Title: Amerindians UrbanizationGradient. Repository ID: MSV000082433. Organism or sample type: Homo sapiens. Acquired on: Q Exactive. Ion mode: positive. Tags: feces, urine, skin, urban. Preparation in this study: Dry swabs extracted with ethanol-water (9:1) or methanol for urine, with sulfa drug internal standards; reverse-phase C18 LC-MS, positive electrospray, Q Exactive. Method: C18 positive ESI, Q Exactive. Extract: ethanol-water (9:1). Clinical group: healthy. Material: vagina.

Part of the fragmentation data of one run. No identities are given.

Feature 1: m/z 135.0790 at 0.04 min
84.032;112
93.045;1000
94.053;843
135.079;646

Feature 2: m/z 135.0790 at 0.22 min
84.032;104
93.045;1000
94.053;837
135.079;650

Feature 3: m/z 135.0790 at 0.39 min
84.032;103
93.045;1000
94.053;866
135.079;660

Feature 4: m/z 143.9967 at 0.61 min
56.965;54
79.018;149
84.960;1000
88.023;93
97.065;45
102.970;255
120.024;58
120.981;126
121.966;44
122.019;162
126.091;41
127.075;56

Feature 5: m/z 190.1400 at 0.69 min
84.960;45
86.097;1000
87.100;92
97.101;44
105.963;56
107.086;41
116.966;57
121.966;47
125.096;47
132.102;644
133.106;63
139.982;109
143.118;358
144.121;51
167.977;199

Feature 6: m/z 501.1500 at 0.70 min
81.873;181
140.068;1000
206.054;293
212.150;216
317.085;738
404.297;229

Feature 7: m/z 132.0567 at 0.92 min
56.965;187
72.937;438
79.018;43
86.097;120
88.023;133
90.948;224
97.023;64
99.003;83
100.035;58
108.958;53
109.041;396
113.964;310
118.046;1000
120.043;72
122.019;144
127.052;119

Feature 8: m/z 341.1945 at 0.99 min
114.092;72
140.068;161
181.084;903
183.099;1000
323.148;80
341.192;77

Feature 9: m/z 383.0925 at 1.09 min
140.068;198
157.049;38
181.084;169
185.042;278
221.042;148
221.079;40
225.110;575
345.881;36
383.092;1000

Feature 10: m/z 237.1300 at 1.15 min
95.049;67
120.081;678
166.086;1000
172.952;76
213.922;119
237.130;47

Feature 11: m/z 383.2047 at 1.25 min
97.029;86
140.068;493
157.049;416
181.084;215
193.085;52
221.078;56
225.110;1000

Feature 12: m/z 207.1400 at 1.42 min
56.965;51
70.066;67
81.070;47
84.960;1000
95.085;46
102.970;235
107.086;48
109.065;56
119.086;48
120.981;124
123.080;48
125.986;158
137.060;200
143.997;447
147.117;40
149.060;53
149.096;265
161.012;126
162.007;50
184.970;107
207.136;149

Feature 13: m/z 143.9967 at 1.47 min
56.965;52
79.018;235
84.960;1000
88.023;174
102.970;250
120.024;55
120.981;123
121.966;78
122.019;183

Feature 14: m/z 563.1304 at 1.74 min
98.976;282
140.068;94
143.002;259
158.997;790
161.013;221
170.996;230
177.007;475
185.012;537
189.007;224
201.007;234
203.023;269
219.019;575
237.029;461
259.049;217
283.051;226
295.048;215
313.060;266
337.059;95
403.091;335
427.092;129
517.124;1000
535.130;92

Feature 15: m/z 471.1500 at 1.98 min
98.975;384
116.986;193
134.997;80
158.997;271
177.007;170
263.095;469
281.105;329
305.105;428
323.117;1000
324.121;72
341.128;195
365.127;334
425.148;595
443.158;141

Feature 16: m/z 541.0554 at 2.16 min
92.049;53
108.044;145
156.011;1000
271.032;670

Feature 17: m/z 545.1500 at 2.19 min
131.049;959
132.053;125
137.060;246
147.044;187
149.060;44
151.075;69
162.068;46
163.075;1000
164.079;145
175.075;242
176.079;45
181.049;103
193.086;325
194.089;59
219.018;145
237.028;147
265.075;61
299.128;66
317.138;142
367.107;295
385.116;104
499.149;377

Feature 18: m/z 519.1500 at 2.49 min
70.065;32
87.051;24
95.049;35
97.029;53
104.078;24
104.957;22
137.060;48
140.069;39
177.054;30
181.050;196
203.232;27
267.157;324
291.968;28
519.148;1000

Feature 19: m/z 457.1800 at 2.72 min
109.065;71
219.018;308
237.029;321
265.111;57
267.127;87
285.137;179
291.127;69
309.136;248
327.148;62
411.170;1000
412.173;85
429.180;368
457.181;107

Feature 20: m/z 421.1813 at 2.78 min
233.076;1000
251.087;60
383.165;235
401.175;122
421.179;52

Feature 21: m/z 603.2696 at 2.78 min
227.059;143
245.070;880
263.080;560
415.164;1000
416.168;57

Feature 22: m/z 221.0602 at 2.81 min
56.965;150
97.101;45
99.080;44
125.096;53
133.101;42
135.080;53
157.017;156
161.096;62
175.028;1000
175.112;48
177.091;90
193.039;450
198.044;61
203.108;118

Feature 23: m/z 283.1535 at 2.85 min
70.066;245
71.050;253
93.070;223
95.049;316
95.086;211
97.065;228
99.044;305
107.049;388
107.086;233
109.065;226
111.081;261
114.066;270
119.086;269
121.101;212
135.117;224
149.097;214
163.112;264
179.107;209
181.122;250
252.171;233
265.144;276
283.152;1000

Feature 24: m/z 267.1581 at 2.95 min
81.070;116
95.086;111
99.044;258
105.034;124
107.086;151
109.065;111
119.086;116
121.101;130
123.081;142
131.086;178
145.101;190
171.117;287
173.096;219
185.132;114
189.127;231
191.107;344
207.138;108
209.118;182
213.128;161
231.138;433
249.148;366
267.157;1000

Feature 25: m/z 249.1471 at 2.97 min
95.086;29
99.044;69
105.070;39
107.085;36
109.065;26
119.086;37
121.065;28
131.086;125
133.101;32
143.086;42
145.101;139
147.117;30
161.096;41
169.101;32
171.117;181
173.096;137
185.133;46
189.128;78
191.107;185
213.128;53
231.138;144
249.146;1000

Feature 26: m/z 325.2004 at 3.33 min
71.050;638
81.070;331
85.065;275
93.070;385
95.049;269
95.086;350
99.044;766
107.049;548
107.086;389
109.065;424
113.060;273
119.086;355
123.081;586
125.096;333
133.101;308
135.081;272
137.097;284
151.112;281
153.091;278
289.179;595
307.190;411
325.199;1000

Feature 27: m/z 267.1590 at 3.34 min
81.070;318
85.065;388
93.070;343
95.085;289
97.065;270
99.044;482
101.060;384
107.086;325
109.065;272
119.086;303
121.101;534
123.081;326
125.060;263
135.081;274
165.091;431
183.102;807
189.128;318
191.107;367
209.117;482
231.139;417
249.148;639
267.155;1000

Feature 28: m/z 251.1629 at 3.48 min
59.050;46
81.070;58
85.065;49
93.070;64
95.086;72
99.044;64
105.070;52
107.086;75
109.065;61
109.101;44
121.101;51
123.081;51
133.101;66
145.101;61
147.117;47
151.112;48
173.133;49
175.112;53
191.071;66
233.153;100
247.086;87
251.162;1000

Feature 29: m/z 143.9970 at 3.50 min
56.965;114
70.013;127
79.018;1000
84.960;138
88.023;602
121.966;119
122.019;97

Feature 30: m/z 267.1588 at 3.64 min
71.050;283
81.070;336
93.070;315
95.086;368
99.044;279
107.086;339
109.065;288
111.081;521
119.086;303
121.101;383
123.081;268
127.112;583
133.101;265
139.112;338
145.101;262
155.107;416
163.112;338
191.107;272
209.117;547
231.138;333
249.148;548
267.156;1000

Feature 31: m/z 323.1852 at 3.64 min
71.050;199
81.070;274
93.070;260
95.086;280
99.044;321
107.086;278
109.065;316
109.102;196
111.080;234
119.086;181
121.101;205
123.080;183
125.096;264
133.101;170
135.081;487
137.060;192
149.096;191
153.091;248
259.168;192
287.163;293
305.174;646
323.183;1000

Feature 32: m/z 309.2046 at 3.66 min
71.050;277
83.049;271
93.070;176
95.086;178
99.044;929
107.086;239
109.065;271
109.101;154
119.086;167
123.081;271
125.096;207
127.112;312
145.101;155
147.117;170
153.091;196
163.112;245
193.122;177
205.123;737
223.133;530
273.185;289
291.194;694
309.201;1000

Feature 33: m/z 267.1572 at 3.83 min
81.070;117
85.065;110
93.070;98
95.049;66
95.086;90
99.044;110
107.086;96
109.065;72
111.081;75
119.086;71
121.101;110
123.081;84
133.101;73
149.096;72
189.128;67
191.107;77
207.138;71
209.117;121
231.138;93
249.148;144
249.186;65
267.156;1000

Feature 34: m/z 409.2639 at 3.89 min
81.070;417
83.049;549
83.086;541
85.065;417
93.070;465
95.086;558
99.044;821
107.086;656
109.065;518
111.081;589
119.086;407
121.101;440
123.080;508
125.096;1000
133.101;395
149.096;404
155.107;434
155.143;405
175.096;517
189.112;456
335.219;481
373.223;558

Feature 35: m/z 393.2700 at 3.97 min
81.070;433
85.065;669
93.070;559
95.086;578
99.044;1000
107.086;695
109.065;639
109.101;489
111.080;403
121.101;526
123.081;662
125.096;908
127.076;412
127.112;435
133.101;457
135.081;463
145.102;479
149.023;812
149.096;439
150.027;446
155.106;415
205.123;390

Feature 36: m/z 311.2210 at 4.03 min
69.070;391
71.050;488
81.070;673
93.070;624
95.086;893
99.044;570
99.081;391
105.070;371
107.086;846
109.101;525
119.086;525
121.101;517
123.081;600
125.096;740
127.112;621
133.101;598
147.117;390
149.096;516
155.107;689
275.200;979
293.211;939
311.218;1000

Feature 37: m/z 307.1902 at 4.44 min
57.070;191
59.050;693
67.055;224
81.070;173
93.070;188
95.086;154
97.065;127
107.086;260
109.101;221
123.081;189
125.096;152
135.080;188
149.096;138
163.076;668
163.112;140
165.091;161
171.102;179
191.107;203
205.123;862
271.170;138
289.180;1000
307.188;557

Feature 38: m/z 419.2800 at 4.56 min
57.070;44
81.070;103
93.070;61
95.086;96
99.044;50
99.080;44
107.085;76
109.065;50
109.101;107
119.086;55
123.117;42
125.096;96
133.101;48
139.075;50
149.096;57
193.123;43
201.148;73
229.144;44
291.195;83
383.244;66
401.270;102
419.284;1000

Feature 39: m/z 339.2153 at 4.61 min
67.055;54
69.070;48
71.086;70
81.070;77
83.086;45
93.070;77
95.049;57
95.086;107
99.080;79
107.086;79
109.065;44
109.101;51
119.086;47
123.081;55
127.075;51
133.101;49
151.112;105
223.133;46
293.211;147
303.231;47
321.243;50
339.214;1000

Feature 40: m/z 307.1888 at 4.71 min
57.070;107
71.086;134
81.070;139
89.060;91
93.070;114
95.086;215
99.044;93
99.081;100
105.070;103
107.086;139
109.065;99
109.101;205
121.101;110
123.080;143
125.096;139
127.112;99
134.096;157
143.107;136
145.102;101
209.152;92
289.180;233
307.188;1000

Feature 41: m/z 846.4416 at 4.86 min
107.086;45
119.086;1000
135.080;297
281.138;46
415.212;123

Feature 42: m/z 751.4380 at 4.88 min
337.235;125
437.194;1000
438.197;194

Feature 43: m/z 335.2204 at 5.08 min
57.070;75
71.050;115
71.086;94
81.070;114
85.101;71
89.060;590
93.070;138
95.086;115
105.070;68
107.086;66
109.101;212
119.086;110
121.101;93
145.101;135
159.117;87
199.148;80
201.164;1000
202.168;73
247.169;109
271.205;185
317.211;73
335.219;534

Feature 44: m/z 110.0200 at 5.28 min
67.055;46
77.999;57
86.007;43
87.004;1000
96.009;137

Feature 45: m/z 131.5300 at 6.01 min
88.004;1000
89.002;172
97.010;689
98.007;113
106.015;40
111.020;79
115.964;221
116.972;51

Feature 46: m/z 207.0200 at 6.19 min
73.065;217
115.964;1000
122.072;48
123.080;88
133.975;395
137.082;93
148.087;43
149.097;50
156.991;82
165.113;161
184.002;114

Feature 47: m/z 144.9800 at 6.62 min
62.929;160
103.956;102
121.966;1000
144.982;78

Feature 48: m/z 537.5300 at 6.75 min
281.295;307
282.279;1000
283.281;46
299.305;228
311.218;50
537.535;72

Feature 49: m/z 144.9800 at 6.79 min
62.929;168
103.956;102
121.966;1000
144.982;70

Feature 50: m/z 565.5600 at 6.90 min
59.050;185
281.295;343
282.279;1000
283.281;66
299.305;220
309.326;304
310.310;941
311.314;67
327.337;233
565.566;88

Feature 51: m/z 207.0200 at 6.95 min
73.065;149
115.964;1000
133.975;417
156.991;83
165.114;103
165.991;82
184.002;166

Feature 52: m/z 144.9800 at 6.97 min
62.929;165
103.956;110
121.966;1000
144.982;69

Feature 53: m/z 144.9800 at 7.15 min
62.929;163
103.956;124
121.966;1000
144.982;66

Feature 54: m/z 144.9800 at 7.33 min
62.929;157
103.956;127
121.966;1000
144.982;62

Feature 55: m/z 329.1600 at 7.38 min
51.964;14
90.977;102
97.972;15
104.109;15
107.967;120
135.118;18
144.895;15
198.914;15
212.206;15
217.018;17
243.163;20
252.756;17
264.889;24
283.152;71
310.309;21
329.157;1000

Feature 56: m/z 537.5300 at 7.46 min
281.295;300
282.279;1000
283.281;52
299.305;189
537.528;50

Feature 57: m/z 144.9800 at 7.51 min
62.929;158
103.956;113
121.966;1000
144.982;65

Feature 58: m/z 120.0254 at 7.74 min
58.066;48
59.073;110
72.937;203
74.060;43
85.007;249
88.004;144
89.963;41
90.948;138
91.054;155
93.057;48
97.009;103
100.065;134
102.091;1000
113.964;921

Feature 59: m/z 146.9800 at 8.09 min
64.928;138
84.960;79
86.956;48
88.953;69
97.008;70
105.070;43
105.954;110
122.019;103
123.023;54
123.964;1000
124.015;440
142.025;71
146.981;54

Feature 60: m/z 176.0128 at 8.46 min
55.935;220
72.937;54
88.968;136
90.948;78
97.008;256
106.992;416
107.950;84
114.972;86
125.003;1000
125.961;184
128.951;823
135.945;333
146.961;633
151.937;49
153.956;283
158.003;214
158.962;136
176.013;184

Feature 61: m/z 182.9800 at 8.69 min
56.943;43
72.937;114
90.948;85
95.049;128
95.086;51
113.964;1000
123.044;157
123.080;56
125.060;87
131.974;466
137.096;67
140.047;43
141.959;170
155.070;43
155.975;80
159.969;205
165.091;69
177.956;42
